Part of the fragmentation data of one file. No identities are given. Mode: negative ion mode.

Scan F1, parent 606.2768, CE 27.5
m/z: 61.9883
height: 100

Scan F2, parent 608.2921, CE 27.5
m/z: 61.9883
height: 100

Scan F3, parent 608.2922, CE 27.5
m/z: 61.9883
height: 100

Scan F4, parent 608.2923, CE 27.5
m/z: 61.9883
height: 100

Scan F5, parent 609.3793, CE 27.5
m/z: 78.0110, 96.0214, 123.0089, 124.0167, 152.0111, 166.0269, 187.0399, 188.0474, 197.0620, 203.0348, 215.0338, 219.1751, 225.0549, 265.1470, 265.1802, 289.2176, 291.1597, 293.1761, 293.2104, 317.2134, 356.1985, 357.2081, 400.1911, 481.4068, 493.4037, 537.3945, 553.3884, 609.3790
height: 4, 2, 3, 5, 5, 2, 2, 2, 2, 2, 7, 19, 2, 3, 8, 2, 5, 45, 4, 2, 4, 2, 2, 3, 4, 4, 6, 100

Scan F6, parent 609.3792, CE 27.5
m/z: 78.0109, 123.0088, 124.0164, 152.0113, 187.0392, 199.0757, 201.0549, 215.0349, 219.1751, 265.1442, 265.1801, 291.1594, 291.1935, 293.1757, 317.2118, 356.1998, 357.2055, 396.2297, 400.1865, 441.9795, 481.4061, 493.4014, 509.3997, 512.8955, 537.3979, 553.3879, 581.3788, 609.3790
height: 2, 2, 2, 2, 3, 1, 1, 4, 11, 3, 4, 4, 1, 41, 3, 5, 2, 1, 1, 1, 2, 3, 4, 1, 7, 4, 1, 100

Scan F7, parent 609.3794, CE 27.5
m/z: 78.0111, 123.0090, 124.0164, 152.0112, 187.0398, 191.1435, 199.0770, 215.0346, 219.1753, 225.0553, 265.1445, 265.1800, 289.2172, 291.1595, 291.1955, 293.1762, 293.2112, 294.1798, 317.2128, 356.1990, 357.2057, 481.4040, 493.4070, 509.3975, 519.3830, 537.3934, 553.3883, 609.3789
height: 7, 6, 7, 6, 5, 4, 5, 9, 45, 5, 6, 13, 4, 11, 4, 92, 9, 4, 8, 20, 4, 9, 10, 6, 5, 13, 7, 100

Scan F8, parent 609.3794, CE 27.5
m/z: 78.0109, 123.0084, 124.0163, 152.0112, 187.0393, 187.0759, 191.1435, 199.0759, 215.0350, 219.1752, 225.0553, 265.1436, 265.1801, 289.2175, 291.1596, 291.1955, 293.1761, 293.2106, 317.2115, 356.1990, 357.2053, 396.2300, 481.4025, 493.4044, 509.3972, 537.3936, 553.3887, 609.3786
height: 10, 5, 6, 6, 4, 3, 3, 4, 10, 43, 5, 5, 15, 5, 14, 4, 98, 13, 10, 24, 5, 4, 9, 13, 5, 12, 5, 100

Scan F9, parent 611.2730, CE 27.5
m/z: 59.0137, 71.0138, 78.9589, 79.9575, 96.9601, 103.0150, 277.2180, 291.0406, 333.0502, 351.0614
height: 9, 2, 6, 2, 100, 8, 5, 2, 2, 7

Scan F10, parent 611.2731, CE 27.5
m/z: 78.9591, 79.9573, 96.9601, 277.2175, 351.0608
height: 4, 4, 100, 4, 2

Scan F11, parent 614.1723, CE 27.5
m/z: 61.9883
height: 100

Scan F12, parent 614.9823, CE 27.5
m/z: 59.0138, 132.9818, 174.9925, 201.0257, 217.0029, 359.0149, 374.9919, 517.0029, 532.9818
height: 62, 2, 30, 3, 100, 8, 70, 3, 8

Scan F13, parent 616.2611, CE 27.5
m/z: 69.0959, 69.1000, 95.0139, 153.0042, 236.9776, 265.1440, 268.9653, 271.0100, 299.0048, 305.1237, 313.0197, 320.1101, 322.1124, 350.1095, 351.1113, 525.2715, 553.2661, 554.2670, 556.2653, 616.2623
height: 2, 7, 2, 4, 2, 5, 7, 3, 4, 7, 4, 2, 2, 100, 5, 19, 67, 5, 3, 13

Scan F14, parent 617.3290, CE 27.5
m/z: 59.0138, 103.0149
height: 100, 70

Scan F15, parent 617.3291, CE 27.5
m/z: 59.0138, 103.0149
height: 100, 68

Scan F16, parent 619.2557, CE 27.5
m/z: 57.0515, 112.1514, 276.0550, 378.3568, 416.1650, 459.1819, 460.1903, 518.1965, 532.2159, 533.2176, 619.2568
height: 8, 7, 8, 9, 10, 100, 10, 44, 10, 100, 75

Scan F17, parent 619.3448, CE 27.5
m/z: 59.0138, 61.9883, 78.9589, 96.9599, 102.0082, 103.0150, 142.1759, 152.9953, 267.9256, 597.3936
height: 100, 6, 11, 8, 5, 77, 4, 6, 6, 7

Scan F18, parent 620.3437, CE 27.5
m/z: 61.9883
height: 100

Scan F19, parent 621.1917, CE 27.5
m/z: 185.9176, 241.9073, 265.1442, 273.8972, 327.0444, 355.0403, 356.0438, 585.2139
height: 2, 13, 2, 8, 2, 100, 3, 4

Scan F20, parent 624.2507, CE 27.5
m/z: 61.9883
height: 100

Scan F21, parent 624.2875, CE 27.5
m/z: 61.9883
height: 100

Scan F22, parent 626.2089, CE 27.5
m/z: 61.9883, 457.1708
height: 100, 2

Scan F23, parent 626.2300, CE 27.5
m/z: 61.9883, 221.1181, 237.1132, 243.0659, 400.1734, 405.1194, 563.2347
height: 100, 5, 11, 6, 2, 3, 8

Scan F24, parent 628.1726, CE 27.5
m/z: 61.9883, 125.0245, 137.0244, 177.0558, 179.0712, 223.0609, 239.0559, 240.0628, 402.1156, 565.1768, 566.1833
height: 100, 4, 2, 8, 18, 16, 35, 3, 5, 41, 3

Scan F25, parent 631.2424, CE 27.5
m/z: 75.0087, 99.0089, 99.9258, 116.9286, 116.9725, 117.0194, 117.9287
height: 3, 2, 12, 100, 8, 4, 2

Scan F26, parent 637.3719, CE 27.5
m/z: 59.0136, 61.9882, 73.0372, 80.9653, 141.0169, 188.8979, 307.2389, 579.2874
height: 100, 31, 25, 46, 79, 36, 32, 61

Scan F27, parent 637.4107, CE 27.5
m/z: 78.0110, 123.0087, 124.0164, 152.0115, 166.0270, 175.0399, 187.0398, 199.0763, 203.0344, 215.0351, 219.1751, 247.2069, 265.1805, 291.1596, 293.1761, 293.2111, 294.1799, 319.1928, 321.2062, 345.2451, 356.1984, 509.4380, 521.4346, 537.4324, 565.4245, 581.4217, 597.6196, 637.4105
height: 6, 2, 6, 4, 1, 1, 3, 2, 1, 8, 19, 3, 5, 4, 35, 3, 1, 1, 8, 2, 6, 3, 3, 1, 4, 5, 1, 100

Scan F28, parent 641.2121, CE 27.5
m/z: 61.9883, 96.9601, 259.0279, 260.0308
height: 2, 100, 48, 2

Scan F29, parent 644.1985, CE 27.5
m/z: 61.9883
height: 100

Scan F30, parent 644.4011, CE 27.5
m/z: 259.0515, 312.8523, 437.3193, 533.0262
height: 100, 94, 99, 96

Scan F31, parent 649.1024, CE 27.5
m/z: 137.0241, 149.0242, 151.0399, 165.0192, 193.0141, 194.0176, 207.0297, 232.9938, 235.0248, 313.0563, 314.0597, 409.0049, 529.0463, 649.0953
height: 3, 3, 4, 8, 95, 3, 7, 3, 10, 100, 4, 4, 5, 5

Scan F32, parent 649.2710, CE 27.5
m/z: 59.0138, 108.0216, 124.0166, 139.0037, 245.1544, 261.1492, 271.1345, 277.1441, 289.1445, 295.1549, 307.1548, 308.1586, 323.1496, 324.1562, 349.1653, 486.2097, 649.2706
height: 3, 4, 16, 6, 4, 6, 2, 7, 10, 11, 87, 4, 100, 15, 4, 12, 74

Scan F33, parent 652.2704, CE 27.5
m/z: 99.9258, 100.9335, 123.0089, 151.0036, 232.9546, 236.9491, 293.1748, 302.0247, 316.0405, 338.0612, 340.0755, 356.0726, 358.0876, 359.0901, 361.1108, 372.0662, 376.0989, 378.1139, 379.1145, 392.0933, 393.0999, 471.1100, 483.1095, 499.1063, 608.2800, 634.2579, 640.2706, 652.2705
height: 7, 1, 6, 7, 2, 2, 2, 1, 1, 1, 2, 3, 15, 1, 1, 7, 3, 19, 2, 6, 4, 2, 1, 5, 6, 1, 1, 100

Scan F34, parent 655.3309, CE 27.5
m/z: 59.0138, 69.0909, 96.9931, 141.0170, 277.2189
height: 100, 2, 7, 65, 2

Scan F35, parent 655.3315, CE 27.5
m/z: 59.0138, 96.9930, 141.0169, 275.0605, 277.2178, 535.2769
height: 100, 9, 70, 3, 2, 3

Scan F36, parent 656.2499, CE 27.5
m/z: 61.9882, 78.9589, 88.9713, 96.0244, 96.9697, 152.9956, 235.8022, 241.0123, 244.2753, 255.2331, 571.2899, 609.6188, 656.2507
height: 6, 8, 1, 2, 2, 9, 1, 5, 1, 8, 18, 2, 100

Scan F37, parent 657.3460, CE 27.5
m/z: 59.0138, 96.9933, 141.0170
height: 100, 4, 71

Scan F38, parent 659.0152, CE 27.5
m/z: 59.0138, 69.0867, 174.9924, 201.0254, 217.0029, 359.0145, 360.0165, 374.9919, 517.0037
height: 66, 3, 25, 17, 100, 34, 2, 54, 12

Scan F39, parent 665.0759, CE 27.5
m/z: 125.0243, 137.0244, 149.0245, 151.0402, 165.0192, 193.0141, 207.0302, 235.0247, 248.9721, 313.0565, 314.0596, 424.9814, 545.0255
height: 3, 2, 3, 3, 7, 93, 6, 9, 2, 100, 3, 5, 6

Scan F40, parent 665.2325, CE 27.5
m/z: 59.0138, 71.0138, 101.0244, 132.9820, 174.9924, 217.0029, 259.0129, 413.1484, 545.1915, 546.1964
height: 69, 4, 2, 4, 26, 100, 3, 6, 35, 2

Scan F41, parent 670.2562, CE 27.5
m/z: 61.9883, 125.0244, 265.1446, 281.1395, 607.2606
height: 100, 3, 7, 13, 13

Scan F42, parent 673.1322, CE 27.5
m/z: 60.0848, 77.0447, 121.0297, 125.0252, 166.8302, 209.0459, 246.9389, 342.8789, 400.3790
height: 81, 81, 95, 72, 71, 100, 83, 77, 80

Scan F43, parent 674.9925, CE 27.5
m/z: 59.0137, 174.9923, 201.0255, 217.0027, 359.0145, 374.9917, 517.0052, 532.9813
height: 51, 28, 4, 100, 10, 63, 2, 16

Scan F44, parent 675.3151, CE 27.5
m/z: 61.9881, 97.0222, 125.0243, 163.9747, 169.0141, 221.7656, 507.0273, 675.3077
height: 96, 57, 100, 69, 65, 68, 60, 89

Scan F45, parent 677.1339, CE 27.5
m/z: 125.0244, 164.0117, 166.0273, 167.0347, 169.0138, 177.0192, 178.9984, 190.0268, 190.9986, 192.0063, 193.0140, 194.0215, 205.0138, 206.0218, 207.0297, 217.9829, 222.0166, 233.0092, 234.0166, 237.0404, 245.9773, 249.0406, 312.0486, 327.0719, 349.0537, 393.0418, 557.0836, 677.1274
height: 13, 5, 5, 5, 3, 9, 4, 6, 7, 100, 40, 14, 4, 6, 51, 4, 7, 5, 22, 4, 5, 11, 17, 89, 72, 6, 10, 18

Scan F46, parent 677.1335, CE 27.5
m/z: 125.0245, 164.0114, 166.0275, 167.0350, 177.0190, 178.9988, 190.0272, 190.9986, 192.0064, 193.0139, 194.0219, 205.0141, 206.0215, 207.0297, 217.9832, 222.0176, 233.0087, 234.0168, 237.0404, 245.9782, 249.0403, 273.9974, 312.0486, 327.0720, 349.0537, 393.0443, 557.0811, 677.1265
height: 9, 5, 4, 5, 6, 4, 7, 7, 100, 42, 18, 6, 6, 51, 4, 7, 6, 27, 5, 5, 12, 4, 19, 89, 77, 8, 9, 19

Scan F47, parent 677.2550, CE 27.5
m/z: 137.9960, 241.9073, 273.8974, 293.1756, 383.0716, 384.0741, 641.2737
height: 2, 11, 8, 3, 100, 5, 4

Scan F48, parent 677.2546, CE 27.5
m/z: 59.0137, 169.1229, 241.9074, 273.8970, 293.1751, 382.0743, 383.0716, 384.0742, 479.2491, 641.2800
height: 2, 4, 12, 8, 4, 2, 100, 5, 3, 3

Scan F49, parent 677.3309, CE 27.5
m/z: 61.9883, 96.9602, 120.9760, 125.0242, 211.1335, 226.1154, 468.4232, 576.3407, 589.3798, 623.3434, 641.3576, 677.3321
height: 23, 11, 11, 18, 100, 10, 11, 13, 15, 37, 16, 44

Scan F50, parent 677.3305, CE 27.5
m/z: 59.0138, 61.9885, 70.9680, 78.9590, 152.9957, 211.1343, 388.1809, 446.4537, 447.2205, 677.3359
height: 34, 22, 17, 18, 15, 100, 12, 13, 20, 68

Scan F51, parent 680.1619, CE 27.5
m/z: 59.0137, 61.9883, 67.9542, 76.9794, 82.9596, 96.1306, 187.0077, 211.1337, 212.1380, 623.3392, 624.3372
height: 66, 68, 19, 15, 18, 18, 18, 100, 31, 20, 44

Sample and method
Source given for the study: Ardisia japonica
Instrument: Q Exactive
Project: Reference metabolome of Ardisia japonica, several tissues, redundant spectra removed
